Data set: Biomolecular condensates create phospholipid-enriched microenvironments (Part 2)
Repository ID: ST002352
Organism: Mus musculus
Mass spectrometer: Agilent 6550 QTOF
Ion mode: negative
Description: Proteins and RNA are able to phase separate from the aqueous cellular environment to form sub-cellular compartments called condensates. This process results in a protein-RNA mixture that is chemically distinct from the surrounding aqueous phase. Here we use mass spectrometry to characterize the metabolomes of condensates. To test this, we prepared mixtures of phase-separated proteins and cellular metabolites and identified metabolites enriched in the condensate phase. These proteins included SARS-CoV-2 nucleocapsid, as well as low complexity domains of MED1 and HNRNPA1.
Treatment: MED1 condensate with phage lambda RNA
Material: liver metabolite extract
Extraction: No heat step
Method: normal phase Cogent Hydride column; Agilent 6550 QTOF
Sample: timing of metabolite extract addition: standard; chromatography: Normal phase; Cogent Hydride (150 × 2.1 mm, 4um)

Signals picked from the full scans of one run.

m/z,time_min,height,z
234.922,10.19,2.5e4,-
190.036,10.19,2.2e4,-
418.965,10.23,3.2e4,-
288.999,10.24,2.8e4,-
639.093,10.28,3.9e4,-
605.156,10.29,3.8e4,-
203.104,10.41,3.6e4,-
100.934,10.61,3.0e4,-
335.047,10.62,3.5e4,-
352.052,10.62,3.4e4,-
238.892,10.66,3.9e4,-
622.125,10.84,4.0e4,-
915.217,10.85,3.0e4,-
248.097,10.97,3.1e4,-
145.540,11.04,3.8e4,-
159.114,11.04,3.5e4,-
289.815,11.05,3.8e4,-
238.892,11.12,4.4e4,-
445.033,11.15,4.1e4,-
289.035,11.20,3.4e4,-
262.069,11.40,4.4e4,-
145.540,11.40,3.2e4,-
335.047,11.40,2.9e4,-
100.934,11.42,2.9e4,-
141.067,11.43,3.7e4,-
130.945,11.45,4.1e4,-
431.017,11.58,2.9e4,-
301.908,11.66,3.1e4,-
317.923,11.68,2.9e4,-
175.073,11.70,4.2e4,-
158.993,11.70,3.7e4,-
141.017,11.70,2.7e4,-
144.991,11.70,2.3e4,-
192.962,11.71,3.3e4,-
292.943,11.73,3.0e4,-
224.948,11.73,2.4e4,-
244.954,11.76,2.6e4,-
263.910,11.78,2.0e4,-
404.847,11.80,2.6e4,-
177.949,11.80,1.9e4,-
380.848,11.81,3.9e4,-
102.975,11.81,3.1e4,-
466.808,11.81,1.9e4,-
158.932,11.81,1.9e4,-
563.798,11.81,1.6e4,-
260.914,11.83,4.0e4,-
442.810,11.83,3.3e4,-
566.791,11.83,2.7e4,-
426.851,11.85,2.1e4,-
323.877,11.85,1.8e4,-
346.878,11.85,1.7e4,-
562.799,11.86,2.9e4,-
642.772,11.86,1.9e4,-
724.740,11.86,1.7e4,-
321.881,11.88,3.7e4,-
298.879,11.88,2.5e4,-
520.788,11.88,1.4e4,-
913.211,11.90,3.4e4,-
644.768,11.90,1.5e4,-
241.908,11.91,2.7e4,-
440.814,11.91,2.0e4,-
119.035,11.91,1.6e4,-
94.980,11.91,1.5e4,-
68.996,11.91,1.5e4,-
424.855,11.93,3.1e4,-
376.856,11.93,2.9e4,-
422.860,11.93,2.0e4,-
640.777,11.93,1.5e4,-
378.852,11.95,3.5e4,-
622.766,11.95,1.9e4,-
624.762,11.95,1.7e4,-
484.822,11.96,2.5e4,-
482.826,11.98,4.2e4,-
275.125,11.98,2.0e4,-
480.831,12.01,3.6e4,1
285.914,12.03,2.4e4,-
283.918,12.03,2.4e4,-
154.062,12.06,3.8e4,-
342.886,12.11,4.0e4,-
344.882,12.13,3.0e4,-
282.919,12.14,3.3e4,-
144.975,12.19,4.1e4,-
162.984,12.23,2.5e4,-
142.980,12.28,3.0e4,-
415.063,12.39,3.8e4,-
222.953,12.44,2.4e4,-
130.944,12.46,3.2e4,-
370.063,12.47,2.4e4,-
913.211,12.69,2.5e4,-
392.011,12.92,3.2e4,-
370.063,12.96,3.1e4,-
352.053,13.25,4.0e4,-
289.572,13.81,2.8e4,-
123.044,14.06,2.9e4,-
289.424,14.63,4.0e4,-
595.020,14.89,3.0e4,-
194.906,15.11,3.7e4,-
840.277,15.29,3.0e4,-
273.590,15.30,3.1e4,-
242.080,15.32,2.9e4,-
